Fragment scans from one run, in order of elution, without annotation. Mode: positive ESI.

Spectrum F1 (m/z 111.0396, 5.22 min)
74.975 23
87.007 100
88.023 66
93.046 60
98.978 13
99.012 76

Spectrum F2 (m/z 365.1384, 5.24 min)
80.947 51
125.097 36
173.115 35
197.118 36
214.141 32
219.177 39
230.138 51
322.017 36
331.081 39
347.343 45
348.344 35
348.853 39
363.214 42
365.135 100

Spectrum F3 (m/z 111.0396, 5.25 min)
88.026 58
90.005 52
97.028 88
99.011 100
99.127 12
99.912 45
108.963 53
111.039 21

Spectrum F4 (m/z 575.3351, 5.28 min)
137.101 45
171.125 38
227.126 40
245.137 45
330.358 36
369.221 64
387.238 83
388.251 38
397.224 36
411.265 38
415.233 100
435.209 35
557.337 49
558.329 42

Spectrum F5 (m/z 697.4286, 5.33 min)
119.088 52
220.137 36
268.266 100
286.278 60
341.213 35
341.253 43
381.853 38
405.004 39
406.237 43
409.188 38
415.205 36
511.280 49
671.826 36
697.423 81

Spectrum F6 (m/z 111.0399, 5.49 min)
82.071 7
87.001 74
88.024 100
97.028 62
99.010 19
100.860 28
100.906 19

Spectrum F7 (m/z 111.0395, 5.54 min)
79.015 50
88.022 42
90.524 11
98.513 100
99.510 49
99.529 44
99.545 40

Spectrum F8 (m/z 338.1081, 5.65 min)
173.131 8
190.956 6
193.091 5
198.874 5
224.119 5
235.165 9
264.128 12
270.884 10
279.076 9
301.235 6
302.257 8
319.219 6
321.386 6
338.108 100

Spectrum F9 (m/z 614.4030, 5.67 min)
173.125 34
199.062 36
252.270 56
253.264 39
263.157 35
282.281 69
300.292 100
301.295 51
316.204 42
319.241 55
339.249 54
385.185 35
497.955 33
581.335 34

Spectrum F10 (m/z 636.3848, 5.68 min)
227.147 22
296.153 22
306.833 23
322.270 23
337.107 100
338.172 26
358.095 22
367.211 28
489.012 24
600.353 27
611.564 23
616.367 25
619.114 27
634.360 26

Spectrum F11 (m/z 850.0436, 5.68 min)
243.152 39
258.153 43
323.192 38
339.943 34
398.211 35
451.270 35
553.825 36
563.967 43
585.315 36
600.363 43
669.905 36
697.395 35
807.999 100
850.055 63

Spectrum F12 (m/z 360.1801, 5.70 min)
105.034 34
125.120 23
163.078 100
163.110 18
164.082 19
165.086 25
237.151 18
279.063 22
309.265 20
340.230 28
341.141 27
344.168 25
345.261 19
360.182 17

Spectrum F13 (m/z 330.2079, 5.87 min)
141.089 49
149.060 100
150.066 34
155.141 27
167.108 39
190.789 50
238.230 37
265.212 36
269.258 38
277.216 30
279.236 40
295.132 35
295.193 30
313.140 40

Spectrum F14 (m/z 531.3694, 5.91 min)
139.075 64
143.105 69
205.158 62
227.126 79
235.135 73
237.114 63
242.133 88
346.227 72
367.882 78
396.887 64
402.248 66
437.837 62
519.013 62
529.328 100

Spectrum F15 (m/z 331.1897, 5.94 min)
90.054 19
105.033 26
149.060 61
155.067 23
247.158 20
272.224 23
272.251 25
273.236 19
291.105 23
305.897 19
306.871 19
313.186 19
314.157 21
331.191 100

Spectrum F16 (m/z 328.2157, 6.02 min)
117.094 34
171.120 39
181.120 26
183.108 39
226.785 42
231.231 55
248.005 26
248.255 100
263.234 35
291.197 65
303.181 31
309.207 27
326.029 38
326.321 31

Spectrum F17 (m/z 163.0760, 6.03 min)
105.032 75
114.955 23
126.923 5
163.078 100

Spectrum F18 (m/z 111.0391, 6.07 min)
79.016 46
87.003 49
93.040 8
97.030 100
106.036 51
106.050 14

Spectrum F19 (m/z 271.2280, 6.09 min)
97.105 91
111.041 67
113.097 80
121.097 65
135.118 74
138.132 65
165.066 67
170.118 65
175.148 65
201.166 62
223.091 87
235.209 70
253.169 100
254.224 80

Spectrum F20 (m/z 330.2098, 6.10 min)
91.053 28
97.065 26
105.035 29
116.002 30
149.060 100
185.023 25
186.114 22
223.103 23
252.152 24
253.217 24
293.181 25
294.275 23
311.222 22
313.186 37

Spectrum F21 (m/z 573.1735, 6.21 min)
139.070 8
177.108 9
188.965 10
227.186 9
253.147 10
332.888 9
404.240 8
438.140 9
454.922 8
460.992 11
480.752 10
535.362 9
536.822 9
573.174 100

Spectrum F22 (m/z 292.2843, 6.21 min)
139.108 60
149.023 100
156.109 26
170.050 76
189.159 67
203.105 59
210.137 93
221.117 71
223.138 39
225.043 53
231.152 63
268.915 54
273.055 94
275.262 84

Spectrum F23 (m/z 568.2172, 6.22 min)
133.099 31
149.062 74
150.065 30
163.087 28
183.100 29
193.084 100
248.121 29
297.215 32
341.101 67
344.120 27
385.127 26
434.130 26
457.180 29
490.367 26

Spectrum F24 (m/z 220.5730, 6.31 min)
90.977 38
105.033 100
106.038 41
151.078 35
160.987 30
163.077 50
178.998 28
197.015 34
203.104 39
209.070 90
210.062 39
211.054 31
215.021 88
218.074 34

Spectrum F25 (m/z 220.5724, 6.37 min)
105.035 100
130.963 43
144.995 41
160.997 35
163.067 46
179.000 42
197.017 47
214.913 56
215.026 28

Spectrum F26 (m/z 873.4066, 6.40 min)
339.180 11
401.252 9
411.300 9
429.312 11
430.319 13
479.332 10
531.257 100
532.256 16
533.261 10
534.255 9
548.347 17
551.326 10
853.504 9
871.550 10

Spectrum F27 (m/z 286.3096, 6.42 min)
76.077 17
137.129 14
154.017 13
209.201 14
211.141 12
216.940 18
231.107 11
249.219 12
251.121 17
253.226 12
268.264 14
268.300 13
269.235 16
286.311 100

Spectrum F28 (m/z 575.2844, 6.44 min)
107.089 6
221.150 5
239.091 6
247.211 6
302.219 6
308.255 5
365.140 8
371.236 5
455.334 9
558.335 5
560.329 6
573.292 7
573.402 5
575.283 100

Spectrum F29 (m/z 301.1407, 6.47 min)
109.131 2
143.817 2
161.131 6
179.082 22
188.097 12
188.899 2
245.078 13
245.230 17
247.083 25
251.234 12
267.262 16
269.091 14
276.151 10
301.144 100

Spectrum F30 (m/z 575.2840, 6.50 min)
87.044 33
126.104 29
149.026 40
171.101 27
205.089 30
279.160 36
301.135 39
337.185 35
419.212 30
455.329 45
495.389 27
499.353 27
539.324 31
575.287 100

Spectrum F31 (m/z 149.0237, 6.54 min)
116.974 24
121.022 45
131.072 43
149.021 100

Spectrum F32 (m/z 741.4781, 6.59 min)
90.063 29
101.096 30
143.101 33
196.125 37
212.164 31
235.077 33
321.244 34
327.768 29
399.216 32
483.275 29
569.333 30
611.043 31
644.497 100
738.528 29

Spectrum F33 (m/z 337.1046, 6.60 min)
85.104 27
123.115 26
141.094 17
155.114 27
157.021 20
240.231 18
243.211 19
294.186 24
308.982 24
319.230 19
323.736 22
335.195 21
335.301 25
337.106 100

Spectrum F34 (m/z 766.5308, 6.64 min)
89.057 57
131.086 49
173.065 60
179.109 46
253.100 56
265.105 45
291.237 47
311.274 77
390.289 43
470.210 53
482.200 43
670.466 53
740.371 65
763.448 100

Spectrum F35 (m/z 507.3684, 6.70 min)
89.058 45
99.115 73
133.086 74
166.092 45
210.119 47
221.140 50
243.155 50
257.167 45
295.690 51
406.251 79
447.221 48
457.210 66
498.850 100
505.329 50

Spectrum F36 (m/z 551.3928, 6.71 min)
122.915 86
133.085 100
193.122 72
228.197 70
237.154 65
331.189 69
338.201 73
361.228 74
390.714 84
406.249 84
527.005 89
536.992 70
537.997 68
549.365 78

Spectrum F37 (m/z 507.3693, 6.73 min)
89.059 94
125.133 53
166.097 58
177.111 53
228.206 58
251.077 56
266.982 46
318.701 48
417.249 56
453.312 51
464.259 48
491.393 50
494.664 66
499.348 100

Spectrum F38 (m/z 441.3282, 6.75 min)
89.060 69
102.070 76
113.133 42
133.085 100
144.073 44
177.114 88
221.141 53
250.189 52
265.168 60
340.206 67
348.724 67
383.182 55
432.820 95
435.310 44

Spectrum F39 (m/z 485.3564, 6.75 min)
99.081 50
101.068 51
133.090 70
177.114 48
205.169 53
217.154 47
243.155 53
247.170 59
259.192 47
303.194 52
339.822 54
465.379 62
476.841 100
478.827 57

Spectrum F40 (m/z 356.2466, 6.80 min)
99.125 43
107.084 49
197.226 58
205.087 48
227.129 37
235.128 37
259.263 100
283.266 35
291.198 41
309.912 44
313.287 54
331.196 38
338.340 57
349.135 38

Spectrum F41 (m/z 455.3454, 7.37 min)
89.059 68
102.069 39
133.084 66
135.100 37
155.104 49
177.112 70
232.133 41
275.228 38
340.207 72
340.707 50
351.201 45
438.827 40
446.829 100
447.336 68

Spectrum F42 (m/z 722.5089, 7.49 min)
99.117 6
133.084 6
193.122 6
241.157 6
241.226 7
271.160 6
319.188 7
438.786 6
555.352 5
702.520 9
719.557 8
720.466 7
720.616 6
722.512 100

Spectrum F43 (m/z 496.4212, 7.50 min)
124.081 39
125.096 43
158.973 40
169.087 37
177.113 49
228.119 38
237.160 42
306.749 54
309.688 38
411.124 36
479.388 91
480.389 61
480.452 39
496.414 100

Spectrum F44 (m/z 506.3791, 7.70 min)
114.106 41
117.094 54
133.087 62
208.133 41
221.136 87
252.162 44
384.738 41
392.749 65
427.348 40
497.865 100
498.371 82
498.866 60
499.355 41
506.378 50

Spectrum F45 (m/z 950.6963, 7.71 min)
89.068 23
111.121 22
117.094 20
175.106 16
177.116 23
187.076 22
235.169 17
425.279 18
515.402 17
573.402 21
661.356 24
681.424 19
949.049 19
950.695 100

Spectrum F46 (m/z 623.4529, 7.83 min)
89.061 37
117.090 30
124.080 49
131.070 36
133.087 100
177.111 30
221.142 38
283.269 47
298.163 42
415.252 42
503.318 42
614.943 38
615.440 44
623.462 84

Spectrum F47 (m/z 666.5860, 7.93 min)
117.103 24
125.137 21
130.155 22
133.085 24
214.147 22
279.199 23
401.312 26
417.402 21
443.365 22
472.783 21
504.180 23
649.558 43
650.562 41
666.587 100

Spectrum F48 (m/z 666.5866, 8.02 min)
99.119 27
175.127 26
194.143 25
251.193 26
265.069 23
283.298 47
327.225 25
391.221 24
457.435 23
649.551 36
651.563 26
663.419 34
664.478 25
666.583 100

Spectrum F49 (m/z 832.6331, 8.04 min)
89.062 16
133.086 43
177.112 22
184.072 16
217.121 18
221.140 20
225.259 19
233.176 20
245.227 16
327.229 26
353.206 21
383.346 18
815.597 22
832.628 100

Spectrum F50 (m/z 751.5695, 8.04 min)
115.112 100
173.152 80
214.153 25
231.199 31
241.200 27
243.173 30
269.719 28
327.761 28
385.786 28
420.838 27
492.460 27
743.075 33
749.225 28
751.572 77

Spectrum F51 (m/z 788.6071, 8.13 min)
133.081 45
140.905 39
143.172 48
144.075 49
147.100 39
175.127 45
269.248 51
424.848 47
477.294 41
523.366 39
569.462 42
605.318 39
699.970 39
788.612 100

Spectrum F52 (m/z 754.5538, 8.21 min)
115.112 67
158.125 27
173.154 98
175.156 33
203.167 31
231.198 46
237.191 33
243.121 27
269.717 51
270.728 29
751.576 100
752.077 35
752.571 93
754.552 75

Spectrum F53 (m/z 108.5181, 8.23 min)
74.999 92
98.016 83
106.018 100

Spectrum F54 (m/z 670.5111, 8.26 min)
89.062 64
95.084 40
141.162 40
227.168 46
272.221 41
273.198 46
447.298 46
621.457 39
622.441 39
659.468 45
667.586 43
668.477 73
668.980 39
670.507 100

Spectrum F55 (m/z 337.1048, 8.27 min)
94.886 4
107.074 45
129.091 46
132.989 31
151.100 54
167.924 39
227.987 27
250.262 26
267.064 39
268.108 39
277.137 22
333.186 16
334.893 34
337.105 100

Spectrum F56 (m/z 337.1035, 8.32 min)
109.104 36
120.009 20
270.983 30
275.277 25
319.177 36
321.308 20
329.408 11
334.315 22
337.104 100

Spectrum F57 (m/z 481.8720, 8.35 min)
93.073 66
97.103 69
103.072 59
115.113 78
117.038 57
175.136 95
202.875 57
265.186 77
266.843 68
414.897 78
427.380 71
461.082 62
463.368 100
465.352 62

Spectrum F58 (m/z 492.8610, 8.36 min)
87.044 44
93.071 46
115.111 37
117.091 55
127.075 37
133.089 46
164.971 48
173.156 98
213.089 37
226.219 54
239.153 63
301.211 41
449.379 100
450.382 41

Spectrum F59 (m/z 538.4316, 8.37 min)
89.066 38
159.118 31
178.115 29
205.104 29
231.228 31
283.173 61
284.173 29
339.716 32
380.777 35
493.418 40
521.436 41
522.472 34
527.818 38
538.429 100

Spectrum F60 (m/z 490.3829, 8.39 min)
76.075 47
90.975 49
111.115 57
169.121 48
177.110 52
185.131 93
225.099 52
259.158 100
289.168 59
297.239 57
334.275 54
347.191 54
428.758 55
469.357 58

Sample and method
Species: Homo sapiens
Instrument: maXis
Treatment: personal products resumed
Clinical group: healthy
Method: C18 positive ESI, maXis Q-TOF
Time: week 9
Material: skin swab, Foot
Title: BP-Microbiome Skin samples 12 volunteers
